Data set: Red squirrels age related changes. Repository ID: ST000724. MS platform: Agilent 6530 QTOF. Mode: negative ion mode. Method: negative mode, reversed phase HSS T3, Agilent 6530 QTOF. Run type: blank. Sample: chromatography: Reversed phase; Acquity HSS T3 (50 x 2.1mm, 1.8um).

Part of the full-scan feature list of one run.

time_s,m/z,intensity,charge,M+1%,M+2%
1481,929.696,1.8e3,1,79,-
1481,403.164,1.7e3,-,-,-
1481,959.748,1.6e3,-,-,-
1481,796.552,1.6e3,-,-,-
1481,937.718,1.5e3,1,85,-
1481,980.751,1.4e3,-,-,-
1481,987.734,1.3e3,-,-,-
1481,705.550,1.2e3,1,61,-
1481,800.547,5.1e3,1,56,-
1481,729.530,5.0e3,1,41,-
1481,255.233,4.2e3,1,20,-
1481,283.264,4.1e3,-,-,-
1481,762.529,3.2e3,-,-,-
1481,562.296,2.7e3,1,40,-
1481,756.553,2.6e3,1,72,69
1481,789.553,2.5e3,-,-,-
1481,323.220,2.5e3,-,-,-
1481,760.534,2.4e3,1,72,-
1481,337.206,2.3e3,-,-,-
1481,759.558,2.1e3,-,-,-
1481,913.703,2.1e3,1,76,60
1481,797.546,1.9e3,-,-,-
1481,961.755,1.8e3,1,67,-
1481,394.375,1.5e3,-,-,-
1481,279.232,1.5e3,-,-,-
1481,784.551,1.5e3,-,-,-
1481,963.730,1.5e3,1,70,54
1481,583.471,1.5e3,-,-,-
1481,674.511,1.4e3,-,-,-
1482,465.305,8.3e3,1,35,11
1482,857.521,7.5e3,1,64,-
1482,486.277,6.7e3,-,-,-
1482,832.523,6.5e3,-,-,-
1482,842.556,6.1e3,-,-,-
1482,844.564,3.5e3,1,63,-
1482,596.523,3.2e3,1,49,-
1482,571.292,2.9e3,1,34,-
1482,487.288,2.8e3,-,-,-
1482,859.534,2.7e3,-,-,-
1482,770.552,2.4e3,-,-,-
